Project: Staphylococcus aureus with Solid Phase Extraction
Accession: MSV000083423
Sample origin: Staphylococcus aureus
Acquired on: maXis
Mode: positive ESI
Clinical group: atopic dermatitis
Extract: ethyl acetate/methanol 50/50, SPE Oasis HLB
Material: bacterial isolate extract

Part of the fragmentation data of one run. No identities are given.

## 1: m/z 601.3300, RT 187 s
120.0789 146
127.0886 97
181.1007 102
211.1463 361
212.1573 112
245.1288 152
264.1491 122
277.1783 108
284.1385 283
295.1078 103
300.1883 921
300.2956 125
301.1998 127
303.0622 102
311.1310 97
340.1644 193
377.0512 113
381.1731 103
453.2485 113
523.2850 112
555.3094 356
601.3340 999

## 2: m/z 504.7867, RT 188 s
116.0781 105
120.0676 81
170.1461 73
213.0881 71
214.1527 70
226.1176 176
230.1155 999
231.1194 95
237.1043 81
286.0969 95
289.1653 68
290.1650 71
321.1881 80
325.1821 81
339.2011 158
355.1461 81
359.9451 93
377.2197 64
393.2559 90
437.1481 80
468.2414 81
484.2116 71

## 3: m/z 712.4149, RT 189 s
171.1089 75
195.1218 85
212.1066 78
217.1250 115
223.1162 69
229.1480 69
269.0797 69
320.1726 73
330.1943 71
332.1796 70
341.1891 75
358.1666 71
382.2418 84
411.9431 90
428.2086 123
439.2489 105
459.2893 100
476.2504 73
500.2125 100
501.2634 78
613.2448 90
712.4167 999

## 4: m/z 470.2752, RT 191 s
120.0826 367
142.0364 367
155.0765 404
185.1632 250
195.1130 294
200.1304 353
217.1306 632
229.1576 999
245.1288 955
251.1592 433
263.1428 823
265.1862 206
279.1772 345
308.1936 294
342.8990 272
358.2116 463
376.2237 588
410.1748 279
431.1685 235
439.2796 309
449.2329 264
467.2466 309

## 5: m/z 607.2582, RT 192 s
195.0637 70
199.1108 109
200.1659 55
211.1466 75
214.0768 58
226.1141 62
238.1251 98
243.0071 87
245.0943 94
254.0539 62
263.1377 61
294.1823 67
301.0836 81
340.1530 66
379.1796 59
404.1418 87
417.1730 155
435.1878 64
495.1328 73
605.2370 100
605.3467 87
607.2568 999

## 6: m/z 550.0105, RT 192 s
84.0364 422
115.9647 466
166.9240 377
208.1143 584
230.0955 511
233.1353 370
245.1109 363
255.1133 466
266.9191 407
314.1297 570
341.1957 377
342.1471 607
361.1155 377
370.2076 385
405.1612 377
439.1917 999
465.7953 414
473.9437 377
474.2002 377
519.0163 414
526.9781 629
531.2359 370

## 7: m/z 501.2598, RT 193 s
86.0887 30
183.1541 51
204.1345 39
212.1008 39
213.0824 50
229.1496 32
230.0608 30
230.1125 999
231.1193 147
233.1361 56
252.1332 33
261.1242 121
302.1496 36
337.2218 44
348.1823 34
399.1963 44
401.1921 31
408.1847 37

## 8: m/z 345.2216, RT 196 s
86.0971 52
110.0725 500
111.0784 82
138.0639 75
155.1591 39
166.0712 40
178.1336 300
183.1535 48
204.1354 54
205.1335 44
223.1545 384
224.1559 60
229.1531 999
230.1590 182
234.1241 37
251.1510 505
252.1543 96
259.0745 37
302.1823 63
319.2249 40
320.2116 38
330.1992 61

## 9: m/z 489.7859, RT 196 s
118.0861 60
163.0515 58
173.1276 326
174.1303 79
175.1322 79
201.1215 95
226.1202 196
228.1149 96
229.1531 477
230.1611 113
280.1746 73
290.1345 59
308.1576 69
322.1437 61
326.1543 70
326.2065 999
327.2156 272
328.2162 72
340.1643 137
425.2381 124
437.2175 67
453.2466 104

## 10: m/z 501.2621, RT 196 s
127.0932 90
157.0563 88
173.1292 204
201.1293 183
202.1281 135
215.1410 426
216.1430 92
217.1362 130
226.1281 137
230.0837 110
230.1156 999
231.0649 88
231.1210 96
268.1627 90
290.1417 125
294.1833 142
313.6862 115
326.2038 143
337.2304 151
361.1260 92
400.7189 98
453.2411 127

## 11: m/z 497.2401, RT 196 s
116.0708 999
117.0738 151
119.0452 47
136.0778 325
181.0603 48
185.0542 110
221.0491 53
230.0740 102
231.1174 94
233.1286 162
243.1161 53
247.1051 103
261.1203 83
278.0686 50
279.1392 149
338.1142 48
341.1099 100
358.1385 188
365.2282 52
376.1924 56
377.1925 67
489.2639 71

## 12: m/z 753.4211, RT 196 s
173.1263 61
215.1413 647
216.1378 122
226.1189 247
243.1071 86
294.1798 64
308.1968 81
316.1870 99
331.1586 96
340.1621 270
341.1555 129
425.2544 134
453.2484 308
454.2548 79
522.2779 98
523.2540 121
540.2800 85
635.3482 112
638.3456 224
653.3621 999
654.3664 406
655.3625 103

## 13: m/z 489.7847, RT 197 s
173.1238 96
198.1223 127
201.0981 122
202.1258 145
204.1306 113
225.0948 93
226.1186 237
229.1301 124
229.1535 850
239.1322 131
244.1149 101
325.1620 145
326.2081 999
326.2950 88
327.2093 157
340.1643 269
365.1837 93
373.1629 118
426.2538 88
439.3034 98
461.2661 104
484.1649 93

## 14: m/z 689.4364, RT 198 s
170.1388 262
201.1197 309
211.0957 278
229.1550 899
244.1258 259
252.1360 336
269.1111 328
288.1183 312
295.1612 297
296.1657 247
308.1252 251
323.2170 343
328.1909 247
340.0292 281
367.2419 312
380.1444 262
429.2146 324
438.1656 301
439.2855 347
585.2227 255
635.3129 297
689.4410 999

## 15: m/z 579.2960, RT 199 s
167.0860 50
185.0983 66
207.1087 53
212.0997 133
229.1550 999
230.1556 212
235.1103 33
256.1341 34
257.1382 44
309.1503 61
314.1240 36
325.1835 41
326.2043 32
401.1812 47
402.1874 31
419.1574 34
437.1650 38
440.2524 161
441.2494 31
534.2205 52
535.2131 65
579.3019 37

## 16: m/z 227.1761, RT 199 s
86.1009 81
199.1778 170
199.2119 23
227.1794 999

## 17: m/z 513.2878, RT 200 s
171.1486 176
172.1505 33
195.1137 39
199.1435 216
217.1337 43
227.1062 58
245.1138 999
246.1181 160
342.1820 70
358.2216 38
414.7205 34
427.2742 44
455.2621 65

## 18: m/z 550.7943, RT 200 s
136.0761 33
155.0780 35
183.1476 67
213.0865 44
217.1383 108
230.1142 999
231.1139 117
235.1427 157
245.1337 141
252.1346 107
261.1344 37
263.1410 83
264.1424 30
337.2246 177
360.1965 42
365.2196 92
399.2053 45
497.2646 35
507.2597 32

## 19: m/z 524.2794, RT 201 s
171.1531 559
172.1513 202
185.1301 110
199.1422 999
217.1296 136
243.1534 104
245.1161 129
248.1032 129
261.1707 90
267.1006 155
317.1226 95
350.1915 92
358.2018 126
392.1660 110
425.2088 350
425.7043 223
464.2142 102
472.9380 97
480.2614 121
487.1629 116
509.2435 114
524.2734 426

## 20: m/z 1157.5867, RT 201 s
205.1171 105
212.1028 110
229.1556 395
230.1536 114
343.1956 135
350.1393 108
356.1613 105
440.2479 406
441.2473 186
484.2478 93
490.2152 101
534.2438 107
553.3369 102
603.2639 111
605.2573 228
647.3186 107
690.2619 95
690.3527 177
718.3339 227
719.3528 179
930.4918 95
1157.5756 999

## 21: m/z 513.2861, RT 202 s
120.0839 57
171.1491 195
172.1516 37
199.1439 286
200.1466 70
217.1329 100
233.1716 31
242.1476 31
245.1131 999
246.1198 160
342.1811 89
358.2135 38
373.1706 32
414.2164 38
427.2737 52
455.2577 58
472.2884 41
486.2749 54

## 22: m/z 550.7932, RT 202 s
116.0707 33
136.0784 46
155.0827 47
183.1503 43
213.0845 61
217.1337 102
230.1134 999
231.1169 225
235.1439 139
240.1717 50
245.1281 141
252.1374 67
263.1399 166
337.2250 94
365.2187 104
497.2693 32
507.2598 39

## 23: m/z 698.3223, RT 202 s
171.0785 166
185.0926 147
189.0864 204
212.1014 187
217.0813 390
229.1548 999
230.1133 103
230.1616 217
267.1229 100
272.0654 100
288.1185 201
309.1477 97
312.1308 105
347.1719 230
348.1463 121
440.2387 234
462.2278 245
484.2251 225
555.2499 140
575.3077 203
627.2575 166
698.3290 308

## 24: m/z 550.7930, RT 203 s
116.0738 43
136.0786 103
155.0852 41
183.1483 72
213.0792 77
215.1391 40
230.1142 999
231.1161 250
235.1417 68
245.1328 114
247.9345 56
263.1416 126
264.1424 44
269.1701 52
337.2213 230
338.2228 78
339.2299 45
360.1927 41
365.2245 96
399.2017 99
415.6860 45
479.2802 69

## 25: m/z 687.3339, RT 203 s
157.1091 114
167.0813 182
169.0970 106
212.1017 218
217.0826 290
226.1248 101
229.1548 999
242.1102 124
267.1303 197
288.1000 111
288.1224 140
309.1501 119
314.1518 126
355.1806 111
356.1996 132
401.1701 104
440.2482 819
441.2410 263
534.2119 290
554.3486 113
583.2341 114
685.3531 208

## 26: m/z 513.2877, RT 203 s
120.0823 92
187.1473 94
195.1134 144
199.1065 152
199.1460 536
200.1497 97
209.0961 94
229.1617 106
243.1294 87
245.1136 999
252.1571 86
257.0925 87
296.2003 130
326.1938 86
337.0741 92
342.1809 138
343.1794 97
414.2085 90
425.8659 84
440.2428 101
456.2510 114
511.1904 82

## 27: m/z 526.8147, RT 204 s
129.0664 323
155.0786 313
169.1413 272
171.1498 454
175.1249 404
214.0778 242
229.1286 318
229.1549 999
230.0770 242
230.1575 267
236.1403 192
301.0689 187
311.2093 237
332.1889 222
339.2382 207
342.0710 308
353.2273 222
381.1570 192
413.2238 227
441.7809 449
495.2915 379
508.2455 192

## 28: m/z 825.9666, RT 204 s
170.9637 111
177.9887 141
200.1430 95
237.0217 103
327.0569 159
341.1740 93
341.1940 93
367.1716 107
374.8979 109
375.9159 93
409.2584 115
411.2373 103
423.1794 117
517.7537 101
554.9429 105
583.9543 111
589.3307 95
679.9792 151
680.3309 161
694.9371 115
744.3550 135
825.9708 999

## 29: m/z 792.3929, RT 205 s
120.0768 69
169.0432 78
217.1313 132
218.1374 122
227.1013 466
229.1614 236
245.1214 205
296.1225 77
308.1607 72
309.2050 82
323.1699 94
326.1724 259
362.1788 74
383.2251 244
384.2255 155
446.2584 114
471.2208 135
474.2553 90
548.2700 173
570.2575 88
790.4067 716
792.3969 999

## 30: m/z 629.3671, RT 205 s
183.0971 233
183.1487 211
199.1122 211
199.1369 179
211.1474 645
222.1164 186
231.1637 408
284.1307 357
302.1352 204
328.2076 251
330.1630 175
358.2349 226
366.1330 190
368.9794 186
371.2036 241
373.2380 215
395.2378 197
399.1967 219
569.2247 171
586.3466 193
589.3716 255
629.3625 999

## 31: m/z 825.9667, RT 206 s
155.0723 71
161.0362 69
186.1224 101
231.1428 66
245.8953 70
247.8866 66
247.9299 69
263.9026 67
268.8803 70
323.1122 78
332.9636 73
357.9010 73
447.2498 87
468.9337 66
469.9316 113
486.7238 73
497.9065 66
527.2791 99
581.9249 115
693.9421 115
750.3796 80
825.9745 999

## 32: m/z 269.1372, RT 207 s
111.1079 77
238.1379 87
252.2406 116
253.1078 123
269.1364 999

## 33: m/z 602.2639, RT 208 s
197.1301 172
208.1434 240
211.1463 283
212.9365 150
217.1344 695
240.9942 172
243.0786 161
245.1299 208
246.1355 140
263.1510 244
279.1279 190
312.1502 158
402.2272 158
447.9481 190
459.1968 226
487.1971 376
488.2099 222
490.2336 147
515.2264 165
554.3321 229
562.9523 179
602.2591 999

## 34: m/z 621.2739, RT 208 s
205.1035 203
224.9074 222
227.9255 215
266.9214 195
289.9401 375
329.9544 199
331.9531 293
334.9354 203
336.9522 250
392.9651 215
393.9736 324
410.1643 269
413.2377 203
428.2154 215
452.4632 199
455.9843 254
476.0054 328
476.9517 343
527.2026 390
540.0103 753
575.7359 277
621.2738 999

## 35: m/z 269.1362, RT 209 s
202.0596 145
209.0762 119
269.1375 999

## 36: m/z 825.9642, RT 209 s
212.1082 136
244.1634 70
245.8923 136
346.9456 87
358.9010 75
360.1862 69
388.9239 77
451.9227 90
474.8833 93
476.9349 83
528.7933 87
561.9309 89
564.2969 80
567.1505 77
579.9420 89
581.9300 162
673.9366 66
693.9445 159
772.8484 89
814.4384 78
822.1216 84
825.9622 999

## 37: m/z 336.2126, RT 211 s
86.0961 992
120.0802 999
132.1006 830
134.1026 206
167.1240 282
169.1373 88
171.1496 539
195.1119 166
196.1162 154
197.1250 93
199.1398 908
201.1407 103
217.1310 121
218.1325 86
227.1233 136
245.1292 108
266.1737 111
279.1735 111
280.1745 209
294.1902 108
297.1926 143
315.1902 131

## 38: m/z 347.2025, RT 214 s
143.0905 50
143.1556 43
152.1258 50
171.1501 999
188.0673 60
199.1441 305
230.8692 38
235.0967 60
283.8602 60
301.1561 43
307.0961 56
320.1577 42
334.1495 45

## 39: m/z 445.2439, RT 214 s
86.0979 144
116.0727 153
136.0797 412
137.0786 184
155.0899 268
175.1086 190
183.1457 132
229.1520 349
235.1455 629
236.1314 132
237.1462 156
245.1356 171
263.1377 999
264.1436 129
286.1774 500
287.1734 147
360.1930 169
383.2292 448
384.2328 153
399.2072 220
422.9923 126
442.9307 205

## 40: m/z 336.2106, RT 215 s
86.0984 500
98.0542 112
120.0802 999
126.0559 248
132.1042 751
167.1235 230
171.1492 824
172.1541 197
183.1208 132
195.1130 228
197.1152 102
197.1313 155
199.1401 244
199.1487 295
212.1422 124
217.1362 303
244.8956 118
245.1275 197
296.2036 153
297.2024 118
298.2108 110
314.1932 203

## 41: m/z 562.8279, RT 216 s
118.0880 454
171.1496 561
197.1293 117
199.1091 140
199.1381 412
201.1231 184
217.1372 182
227.1004 160
299.9194 133
306.1494 100
308.1364 168
326.1724 195
342.1786 117
344.1342 149
344.1838 999
345.1796 156
375.2426 156
427.2708 244
463.7370 112
472.2041 100
472.2404 165
472.2926 96

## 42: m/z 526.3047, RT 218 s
113.1079 225
116.0727 155
157.0756 126
158.0846 297
171.1053 181
173.0954 170
215.1413 364
227.1559 204
242.1849 95
250.1502 134
277.9416 116
312.1690 454
332.1496 101
388.9875 145
395.2376 181
402.2773 168
413.2167 150
422.2382 134
470.3435 93
488.3133 93
496.2729 134
526.3032 999

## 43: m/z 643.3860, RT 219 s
101.0770 228
120.0799 154
183.1589 174
206.1116 142
211.1451 106
245.1144 142
245.1317 118
246.1328 139
284.1213 139
342.2378 553
360.1928 145
369.1859 186
371.2171 171
389.1804 216
400.2083 124
400.2314 115
427.2101 145
473.2908 124
544.7526 106
583.3228 103
640.4380 112
643.3778 999

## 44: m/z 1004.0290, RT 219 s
155.0642 222
215.1276 194
243.1026 166
325.1431 178
439.0595 242
446.1250 151
489.1614 210
490.8954 159
545.9541 285
570.8816 151
583.3079 159
603.2892 147
612.7146 174
667.2743 163
696.3328 143
746.3974 258
822.5970 281
895.7724 274
943.9926 999
944.9929 385
945.0693 155
959.1373 163

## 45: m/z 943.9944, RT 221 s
245.0976 177
284.1120 155
316.8145 118
321.2000 103
341.1438 138
346.1451 175
365.1839 118
434.0986 106
440.1207 155
446.2362 212
523.2596 93
560.2123 108
648.3928 98
668.8979 143
677.9757 101
741.3592 108
802.3950 123
903.0078 106
914.1979 96
916.8849 93
941.4927 125
943.9857 999

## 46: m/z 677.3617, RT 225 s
147.0721 569
175.0947 743
211.1440 859
224.1059 674
229.1527 546
246.1332 999
250.1200 685
262.0962 616
272.9492 639
274.1684 546
294.1859 593
302.1018 732
321.2023 790
353.1968 616
354.1943 511
367.1608 558
376.2264 987
417.1952 697
564.2604 511
580.7804 604
655.2922 779
677.3638 976

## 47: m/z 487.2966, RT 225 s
124.9954 138
140.0745 204
161.0739 162
188.1534 124
212.1032 187
215.1451 826
216.1374 162
229.1326 204
245.1617 235
257.1180 228
272.1428 169
273.1695 422
353.1895 166
356.1935 373
374.1861 121
374.2328 131
375.1976 121
423.2329 228
428.2396 228
469.2976 180
470.2990 135
487.2940 999

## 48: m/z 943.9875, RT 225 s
186.0813 75
204.0816 57
227.0847 81
298.0262 74
300.9954 67
323.0975 41
357.2135 65
400.2274 58
409.2323 104
451.4830 60
462.2347 47
482.4786 102
556.3001 67
704.3918 44
752.3508 75
780.3605 60
806.0244 51
820.0342 40
858.4845 58
902.9932 77
922.0591 50
943.9940 999

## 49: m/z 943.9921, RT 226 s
135.0056 131
239.0685 102
244.1325 83
294.1840 77
296.2038 75
300.1891 86
308.2151 70
312.1685 99
399.2038 101
417.2080 77
424.4766 113
438.2129 92
463.0212 75
518.5994 101
686.7423 108
788.4110 79
796.3384 93
806.4940 81
831.4536 86
866.6628 104
927.4886 126
943.9845 999

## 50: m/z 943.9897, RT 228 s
108.0491 120
195.1144 69
248.0824 105
292.0908 115
292.7929 94
299.1336 79
302.1714 114
310.2180 89
352.1075 66
440.2463 79
449.2571 63
454.2493 81
527.2127 92
583.3121 81
619.9361 89
620.3466 86
631.2903 66
841.0898 61
899.4784 59
927.5373 53
932.3883 74
943.9984 999

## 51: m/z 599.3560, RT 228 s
109.0308 52
120.0786 52
169.1397 92
181.0896 62
195.1156 105
197.1280 136
230.1177 124
245.1309 73
279.1707 101
280.1776 59
296.1908 81
331.1617 94
332.1241 65
342.1835 78
376.2202 216
395.2546 109
473.2767 999
474.2780 296
475.2883 93
496.3158 58
525.3173 49
572.3574 140

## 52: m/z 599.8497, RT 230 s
169.1365 148
197.1316 224
230.1044 111
245.1378 145
252.0975 278
297.2050 142
311.1347 108
313.1375 125
314.1303 196
342.1715 165
343.1643 162
370.0016 131
398.2351 139
454.6523 128
473.2788 999
474.2770 116
475.2328 145
497.3217 148
509.2637 122
510.2758 131
527.2698 111
572.3533 114

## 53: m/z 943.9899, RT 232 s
199.1158 87
215.0500 79
270.1436 84
340.1706 63
341.9095 106
375.1380 61
496.1698 82
538.2643 66
549.2383 77
577.3165 92
596.7176 79
603.3346 88
628.3664 67
693.2662 61
733.6873 85
790.9813 61
869.4662 75
924.5417 101
936.4905 103
940.9401 64
941.4604 59
943.9983 999

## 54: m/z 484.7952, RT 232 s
86.0948 293
120.0833 361
132.1042 999
133.1032 191
170.1367 134
171.1564 121
199.1113 172
199.1514 233
217.1355 121
279.1793 286
296.1998 266
298.1733 409
342.1876 321
371.2531 147
397.2402 645
398.2408 172
413.0165 119
440.8986 163
468.3477 150
473.2833 596
474.2800 202
484.7941 145

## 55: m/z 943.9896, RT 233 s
110.0694 71
245.1079 106
248.9257 75
306.1355 50
314.1805 50
344.1726 56
371.0510 42
420.1916 67
433.1991 45
447.2021 75
473.2841 116
495.2763 75
531.2018 61
550.1804 50
589.2153 45
628.8421 47
677.9739 59
679.2933 46
724.1852 52
754.4176 53
819.4550 43
943.9941 999

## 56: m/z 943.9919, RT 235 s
241.0798 116
267.1194 183
280.1227 116
335.2071 138
380.1779 108
435.2190 86
456.2603 136
479.1916 185
482.9096 86
521.2509 113
528.0953 97
565.9739 97
581.3386 138
593.1249 169
622.9249 108
658.3455 94
743.6701 102
753.3250 130
764.3390 149
791.4117 97
791.8107 141
943.9894 999

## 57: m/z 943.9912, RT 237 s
155.0690 73
181.1066 102
200.1393 59
212.1186 122
225.1284 56
229.1393 105
239.1030 47
245.1112 104
295.1855 65
420.1632 59
427.2157 100
458.2298 53
465.2132 81
477.2286 62
516.2361 58
527.2313 50
560.0459 67
583.3197 62
678.9328 61
697.8232 52
699.2692 58
943.9949 999

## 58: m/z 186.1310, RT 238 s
127.0965 144
144.0796 52
163.1179 855
167.9753 188
181.0835 115
181.1249 399
186.1304 999

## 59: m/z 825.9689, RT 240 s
155.0750 71
245.9038 62
247.8954 56
263.9051 70
272.9362 50
274.0788 60
287.1540 57
299.9269 56
314.1506 65
357.9068 82
462.8081 49
472.8993 56
539.3201 83
557.2976 56
581.9348 80
617.1659 51
635.2923 63
689.9876 51
691.9548 55
693.9639 113
736.6992 54
825.9702 999

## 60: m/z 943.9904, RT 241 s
217.1313 158
227.1088 102
281.1428 100
295.1494 104
307.1715 102
312.1551 111
319.1442 109
327.0559 107
344.1842 181
348.1110 151
372.2031 116
413.2046 118
420.2737 130
455.2978 102
462.7055 125
500.7599 97
583.3137 111
593.3316 167
657.3368 111
765.7964 118
813.4299 121
943.9918 999

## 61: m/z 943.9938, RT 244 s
175.9933 102
204.0700 71
226.1173 77
246.1400 83
288.2009 81
304.1038 86
321.0993 74
346.2052 72
402.8849 72
403.1396 97
456.2641 84
460.2076 78
513.3004 72
610.2057 71
717.2639 90
787.4117 83
861.3839 74
872.4184 86
883.6957 83
887.4363 78
903.0053 75
943.9993 999

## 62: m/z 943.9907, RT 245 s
185.0946 777
227.0994 872
233.1298 999
278.1607 603
317.1172 682
380.2325 603
389.3214 698
396.2734 682
404.2096 555
409.0395 714
424.4784 745
435.2471 730
453.1025 872
471.2372 809
487.1673 619
523.2764 619
689.3092 682
730.7335 920
843.9235 777
881.4578 571
922.0161 841
926.4836 587

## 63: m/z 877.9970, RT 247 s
155.1337 192
197.1237 165
199.1087 262
200.1405 427
213.1165 179
228.0991 155
266.1892 170
279.1759 335
376.2207 327
434.2423 133
440.2648 221
473.2070 172
473.2769 999
474.2403 133
474.2806 468
494.2141 162
495.2641 175
523.2902 148
524.3012 179
537.2734 177
610.3054 145
875.2955 138
